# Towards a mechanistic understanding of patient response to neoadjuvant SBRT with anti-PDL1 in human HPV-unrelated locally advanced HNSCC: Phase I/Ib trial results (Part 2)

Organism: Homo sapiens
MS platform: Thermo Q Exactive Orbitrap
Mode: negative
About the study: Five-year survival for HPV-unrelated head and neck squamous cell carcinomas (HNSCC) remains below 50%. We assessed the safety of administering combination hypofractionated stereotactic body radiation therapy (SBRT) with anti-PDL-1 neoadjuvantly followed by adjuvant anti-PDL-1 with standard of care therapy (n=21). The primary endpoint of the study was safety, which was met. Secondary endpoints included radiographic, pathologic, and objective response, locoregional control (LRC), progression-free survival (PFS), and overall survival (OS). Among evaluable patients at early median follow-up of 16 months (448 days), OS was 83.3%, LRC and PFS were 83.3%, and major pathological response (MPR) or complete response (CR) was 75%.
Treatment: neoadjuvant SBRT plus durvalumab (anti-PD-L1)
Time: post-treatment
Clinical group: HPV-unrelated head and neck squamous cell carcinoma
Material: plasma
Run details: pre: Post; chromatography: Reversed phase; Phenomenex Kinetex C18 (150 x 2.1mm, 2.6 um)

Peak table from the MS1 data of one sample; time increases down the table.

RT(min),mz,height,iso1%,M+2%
1.79,549.186,1.3e5,32,-
1.79,464.301,1.3e5,-,-
1.79,539.248,1.3e5,-,-
1.79,101.059,1.2e5,-,-
1.79,363.942,1.0e5,-,-
1.79,277.129,9.4e4,-,-
1.79,350.023,7.1e4,-,-
1.79,754.487,6.7e4,-,-
1.79,196.842,6.0e4,-,-
1.79,183.102,5.8e4,-,-
1.79,314.046,5.2e4,-,-
1.79,379.054,4.5e4,-,-
1.79,325.166,3.7e4,-,-
1.79,183.066,3.1e4,-,-
1.79,160.841,2.9e4,-,-
1.79,100.932,1.2e5,-,-
1.79,363.061,1.1e5,-,-
1.79,497.275,1.1e5,-,-
1.79,141.091,7.7e4,-,-
1.79,179.070,6.9e4,-,-
1.79,365.939,6.8e4,-,-
1.79,162.019,6.3e4,-,-
1.79,175.079,6.0e4,-,-
1.79,333.049,5.8e4,-,-
1.79,198.839,4.9e4,-,-
1.79,122.023,3.9e4,-,-
1.79,162.838,3.9e4,-,-
1.79,209.084,3.3e4,-,-
1.79,176.082,2.7e4,-,-
1.80,248.080,1.6e5,-,-
1.80,300.044,6.0e4,-,-
1.80,304.914,2.1e4,-,-
1.80,217.144,1.9e4,-,-
1.81,345.050,1.4e5,-,-
1.81,300.100,6.6e4,-,-
1.81,223.097,4.7e4,-,-
1.81,301.041,4.6e4,-,-
1.81,377.021,4.2e4,-,-
1.81,225.113,3.3e4,-,-
1.81,171.946,3.3e4,-,-
1.81,93.000,3.2e4,-,-
1.81,315.145,2.6e4,-,-
1.81,203.092,2.5e4,-,-
1.81,307.052,2.4e4,-,-
1.81,427.146,2.2e4,-,-
1.81,189.112,2.1e4,-,-
1.81,256.155,2.1e4,-,-
1.81,159.978,2.1e4,-,-
1.81,164.082,1.9e4,-,-
1.81,204.943,1.8e4,-,-
1.81,160.938,1.8e4,-,-
1.81,128.958,1.6e4,-,-
1.81,329.109,1.6e4,-,-
1.81,253.107,1.5e4,-,-
1.81,347.046,1.4e4,-,-
1.81,191.946,1.1e4,-,-
1.82,343.140,4.9e4,-,-
1.82,297.134,4.0e4,-,-
1.82,236.979,2.1e4,-,-
1.82,357.978,1.7e4,-,-
1.82,461.095,1.3e4,-,-
1.82,113.988,1.3e4,-,-
1.82,498.289,2.0e5,25,-
1.82,221.067,1.3e5,-,-
1.82,443.123,1.3e5,21,-
1.82,227.129,1.2e5,15,-
1.82,397.205,1.1e5,-,-
1.82,144.922,9.4e4,-,-
1.82,115.919,8.7e4,-,-
1.82,267.072,8.2e4,-,-
1.82,395.148,7.2e4,-,-
1.82,155.865,5.9e4,-,-
1.82,101.059,5.5e4,-,-
1.82,165.091,5.4e4,-,-
1.82,301.096,5.2e4,-,-
1.82,99.924,4.9e4,-,-
1.82,581.245,4.7e4,-,-
1.82,422.167,3.8e4,-,-
1.82,459.096,3.6e4,-,-
1.82,73.028,3.4e4,-,-
1.82,741.331,3.4e4,-,-
1.82,307.139,3.2e4,-,-
1.82,168.102,3.1e4,-,-
1.82,339.002,3.1e4,-,-
1.82,265.093,2.6e4,-,-
1.82,255.822,2.4e4,-,-
1.82,397.127,2.1e4,-,-
1.82,76.968,1.9e4,-,-
1.82,342.000,1.9e4,-,-
1.82,317.197,1.9e4,-,-
1.82,278.051,1.9e4,-,-
1.82,449.140,1.8e4,-,-
1.82,160.867,1.6e4,-,-
1.82,101.034,1.4e4,-,-
1.82,444.143,1.4e4,-,-
1.82,256.959,1.4e4,-,-
1.82,222.066,1.3e4,-,-
1.82,197.082,1.3e4,-,-
1.82,327.181,1.1e4,-,-
1.82,290.028,9.6e3,-,-
1.83,195.810,1.8e5,-,-
1.83,369.174,1.3e5,-,-
1.83,399.919,1.2e5,-,-
1.83,199.804,1.1e5,-,-
1.83,401.916,1.1e5,-,-
1.83,153.867,8.8e4,-,-
1.83,343.213,6.9e4,19,-
1.83,183.138,6.6e4,-,-
1.83,317.160,4.7e4,-,-
1.83,403.912,4.6e4,-,-
1.83,160.934,4.3e4,-,-
1.83,301.121,3.6e4,-,-
1.83,882.534,3.4e4,-,-
1.83,181.086,2.7e4,-,-
1.83,201.801,2.5e4,-,-
1.83,590.346,2.5e4,-,-
1.83,295.155,2.5e4,-,-
1.83,397.144,2.3e4,-,-
1.83,346.050,2.3e4,-,-
1.83,203.092,2.1e4,-,-
1.83,248.973,2.0e4,-,-
1.83,273.075,1.7e4,-,-
1.83,297.171,1.6e4,-,-
1.83,301.103,1.6e4,-,-
1.83,135.970,1.6e4,-,-
1.83,99.044,1.5e4,-,-
1.83,341.197,1.5e4,-,-
1.83,417.130,1.5e4,-,-
1.83,301.202,1.4e4,-,-
1.83,138.030,1.3e4,-,-
1.83,94.924,1.3e4,-,-
1.83,158.870,1.1e4,-,-
1.83,115.075,2.0e5,-,-
1.83,244.908,1.6e5,-,-
1.83,246.905,1.6e5,-,-
1.83,199.133,1.2e5,-,-
1.83,283.104,9.7e4,-,-
1.83,178.086,9.4e4,-,-
1.83,564.330,7.8e4,-,-
1.83,167.836,5.6e4,-,-
1.83,135.044,5.1e4,-,-
1.83,134.864,3.3e4,-,-
1.83,276.058,3.0e4,-,-
1.83,303.145,2.8e4,-,-
1.83,195.102,2.7e4,-,-
1.83,297.065,2.6e4,-,-
1.83,208.104,2.5e4,-,-
1.83,222.120,2.4e4,-,-
1.83,257.819,2.4e4,-,-
1.83,403.252,1.3e4,-,-
1.83,406.130,1.2e4,-,-
1.83,335.021,1.1e4,-,-
1.83,343.071,1.1e4,-,-
1.84,362.970,9.4e4,-,-
1.84,237.098,7.3e4,-,-
1.84,266.889,6.7e4,-,-
1.84,123.901,6.6e4,-,-
1.84,264.891,6.2e4,-,-
1.84,102.955,6.2e4,-,-
1.84,169.833,6.0e4,-,-
1.84,188.071,5.7e4,-,-
1.84,132.867,5.4e4,-,-
1.84,149.060,4.8e4,-,-
1.84,443.141,3.7e4,-,-
1.84,171.831,3.1e4,-,-
1.84,125.899,2.4e4,-,-
1.84,223.118,2.4e4,-,-
1.84,160.910,2.2e4,-,-
1.84,125.096,2.1e4,-,-
1.84,205.107,2.0e4,-,-
1.84,92.927,2.0e4,-,-
1.84,287.186,2.0e4,-,-
1.84,104.952,2.0e4,-,-
1.84,209.102,2.0e4,-,-
1.84,251.113,1.8e4,-,-
1.84,136.862,1.8e4,-,-
1.84,371.170,1.7e4,-,-
1.84,559.336,1.5e4,-,-
1.84,94.979,1.5e4,-,-
1.84,399.187,1.4e4,-,-
1.84,378.241,1.4e4,-,-
1.84,253.093,1.0e4,-,-
1.85,215.128,2.1e5,12,-
1.85,425.158,6.8e4,-,-
1.85,457.169,5.4e4,-,-
1.85,629.266,3.5e4,-,-
1.85,319.176,3.4e4,-,-
1.85,568.772,1.7e4,-,-
1.86,290.197,1.5e5,-,-
1.86,272.187,5.1e4,-,-
1.86,554.346,4.8e4,25,-
1.86,565.334,2.1e4,-,-
1.86,134.024,1.1e4,-,-
1.86,608.318,9.9e3,-,-
1.86,289.166,1.3e5,-,-
1.86,253.144,3.4e4,-,-
1.86,251.129,3.0e4,-,-
1.86,281.139,2.0e4,-,-
1.86,636.349,2.0e4,-,-
1.87,517.229,1.1e5,29,-
1.87,412.966,8.4e4,-,-
1.87,373.187,4.3e4,-,-
1.87,165.040,3.7e4,-,-
1.87,209.118,1.5e4,-,-
1.87,209.081,1.4e4,-,-
1.87,127.896,8.0e3,-,-
1.88,144.044,2.0e5,7,-
1.88,241.144,1.9e5,-,-
1.88,197.118,6.7e4,-,-
1.88,228.994,4.5e4,-,-
1.88,127.112,1.2e4,-,-
1.89,169.122,2.1e4,-,-
1.89,225.149,2.0e4,-,-
1.89,223.028,1.5e4,-,-
1.90,310.164,5.8e4,-,-
1.90,278.153,4.5e4,-,-
1.90,192.066,1.5e5,-,-
1.90,254.176,4.7e4,-,-
1.90,345.192,3.0e4,-,-
1.90,227.165,2.8e4,-,-
1.90,640.292,6.2e3,-,-
1.91,240.160,1.7e5,12,-
1.91,197.807,1.5e5,-,-
1.91,138.018,1.2e5,-,-
1.91,582.378,1.2e5,27,7
1.91,407.208,1.1e5,-,-
1.91,195.810,1.1e5,-,-
1.91,263.129,1.1e5,-,-
1.91,485.200,8.0e4,-,-
1.91,201.149,7.8e4,-,-
1.91,199.804,6.0e4,-,-
1.91,325.166,3.3e4,-,-
1.91,295.086,3.0e4,-,-
1.91,135.944,2.4e4,-,-
1.91,387.202,2.2e4,-,-
1.91,125.899,2.2e4,-,-
1.91,343.177,2.1e4,-,-
1.91,419.151,1.4e4,-,-
1.91,844.606,1.4e4,-,-
1.91,829.580,1.3e4,-,-
1.91,256.236,9.6e3,-,-
1.91,267.160,8.5e3,-,-
1.91,281.249,7.8e3,-,-
1.92,453.190,2.1e5,-,-
1.92,136.890,9.4e4,-,-
1.92,566.346,7.5e4,30,-
1.92,558.333,5.0e4,-,-
1.92,208.109,4.4e4,-,-
1.92,482.254,4.2e4,60,-
1.92,315.181,3.9e4,-,-
1.92,161.099,3.7e4,-,-
1.92,163.075,3.6e4,-,-
1.92,135.894,3.6e4,-,-
1.92,283.264,3.3e4,-,-
1.92,299.186,2.0e4,-,-
1.92,389.273,2.0e4,-,-
1.92,132.899,1.7e4,-,-
1.92,857.675,1.7e4,48,-
1.92,761.581,1.5e4,-,-
1.92,366.166,1.5e4,-,-
1.92,855.659,1.4e4,48,-
1.92,560.329,1.4e4,-,-
1.92,111.055,1.2e4,-,-
1.92,180.077,1.1e4,-,-
1.92,271.191,1.1e4,-,-
1.92,302.197,1.0e4,-,-
1.92,147.055,9.9e3,-,-
1.92,430.182,9.3e3,-,-
1.92,369.021,9.2e3,-,-
1.92,311.186,8.9e3,-,-
1.92,219.088,8.2e3,-,-
1.93,199.133,9.7e4,-,-
1.93,434.058,5.3e4,-,-
1.93,281.088,5.1e4,-,-
1.93,556.325,3.7e4,-,-
1.93,211.133,2.6e4,-,-
1.93,125.096,1.4e4,-,-
1.93,806.583,1.0e4,-,-
1.94,201.113,1.7e5,-,-
1.94,619.289,1.1e5,-,-
1.94,150.001,8.5e4,-,-
1.94,79.955,2.0e4,-,-
1.94,241.181,1.7e4,-,-
1.94,155.045,1.1e4,-,-
1.94,829.644,8.9e3,-,-
1.94,773.581,7.3e3,-,-
1.94,401.218,1.3e5,-,-
1.94,804.576,7.6e4,-,-
1.94,365.164,6.4e4,-,-
1.94,239.067,6.2e4,-,-
1.94,256.192,5.6e4,-,-
1.94,747.566,4.3e4,44,-
1.94,213.113,3.8e4,-,-
1.94,357.123,2.4e4,-,-
1.94,775.597,1.5e4,-,-
1.94,242.148,1.5e4,-,-
1.94,244.138,1.2e4,-,-
1.94,176.082,9.8e3,-,-
1.94,327.218,9.8e3,-,-
1.94,489.147,8.4e3,-,-
1.95,351.203,1.9e5,19,-
1.95,802.561,1.1e5,48,-
1.95,830.592,6.5e4,48,21
1.95,255.160,5.0e4,-,-
1.95,828.577,2.7e4,-,-
1.95,816.576,2.7e4,48,-
1.95,411.170,2.6e4,-,-
1.95,268.192,1.9e4,-,-
1.95,818.590,1.8e4,-,-
1.95,854.592,1.5e4,64,-
1.95,325.202,1.2e4,-,-
1.95,585.352,1.2e4,-,-
1.95,407.265,1.1e4,-,-
1.95,287.223,9.4e3,-,-
1.95,812.537,8.9e3,-,-
1.95,216.853,7.2e3,-,-
1.96,141.091,1.1e5,-,-
1.96,129.091,8.7e4,-,-
1.96,279.164,6.8e4,-,-
1.96,152.034,3.7e4,-,-
1.96,429.180,3.0e4,-,-
1.96,269.176,2.1e4,-,-
1.96,183.011,1.3e4,-,-
1.96,341.174,1.3e4,-,-
1.96,161.913,6.0e3,-,-
1.97,309.174,2.1e5,-,-
1.97,305.216,8.5e4,-,-
1.97,215.165,8.2e4,-,-
1.97,267.124,5.7e4,-,-
1.97,480.309,5.0e4,24,-
1.97,608.318,1.9e4,-,-
1.97,612.261,1.8e4,-,-
1.97,287.186,1.2e4,-,-
1.98,530.302,8.7e4,25,29
1.98,557.321,2.8e4,-,-
1.98,353.200,7.8e4,-,-
1.98,433.236,3.2e4,-,-
1.98,415.234,2.4e4,-,-
1.98,323.190,2.2e4,-,-
1.98,383.175,7.7e3,-,-
1.98,218.104,7.2e3,-,-
1.98,786.530,6.1e3,-,-
1.99,270.208,1.1e5,-,-
1.99,810.530,5.2e4,51,-
1.99,112.987,5.0e4,-,-
1.99,213.149,4.9e4,-,-
1.99,283.191,4.1e4,-,-
1.99,365.219,3.8e4,20,33
1.99,305.197,3.6e4,-,-
1.99,467.287,2.9e4,-,-
1.99,285.207,1.9e4,-,-
1.99,115.002,1.7e4,-,-
1.99,788.545,1.1e4,-,-
1.99,520.393,7.7e3,-,-
1.99,226.110,7.4e3,-,-
1.99,123.066,6.6e3,-,-
1.99,164.065,6.0e3,-,-
1.99,281.176,5.5e3,-,-
2.00,257.176,5.5e4,-,-
2.00,307.195,4.6e4,-,-
2.00,177.091,2.0e4,-,-
2.00,358.260,1.5e4,-,-
2.00,237.149,7.5e3,-,-
2.00,455.268,6.6e3,-,-
2.02,566.346,2.2e5,27,-
2.02,580.362,4.8e4,32,-
2.02,121.028,3.1e4,-,-
2.02,556.317,2.2e4,-,-
2.02,131.011,6.5e3,-,-
2.03,805.580,3.3e4,-,-
2.03,391.287,1.4e4,-,-
2.03,792.532,1.1e4,-,-
2.03,778.560,6.6e3,-,-
2.03,820.562,6.1e3,-,-
2.04,148.070,6.5e3,-,-
2.07,293.176,8.7e4,-,-
2.09,103.016,1.7e5,-,-
2.09,282.207,5.0e4,-,-
2.09,112.050,1.5e4,-,-
2.09,102.001,1.4e4,-,-
2.09,191.093,1.4e4,-,-
2.09,214.109,1.2e4,-,-
2.10,128.011,1.8e5,-,-
2.10,227.165,5.5e4,-,-
2.13,140.009,1.0e5,-,-
2.13,112.003,3.2e4,-,-
2.13,114.018,3.1e4,-,-
2.13,91.005,2.2e4,-,-
2.13,111.038,2.1e4,-,-
2.13,459.202,1.8e5,-,-
2.13,99.990,1.2e5,-,-
2.13,100.003,6.5e4,-,-
2.13,125.993,2.8e4,-,-
2.14,98.035,2.0e5,-,-
2.14,114.029,3.7e4,-,-
2.14,124.027,3.2e4,-,-
2.14,161.022,2.8e4,-,-
2.14,178.025,2.6e4,-,-
2.14,131.023,3.2e4,-,-
2.14,238.073,2.9e4,-,-
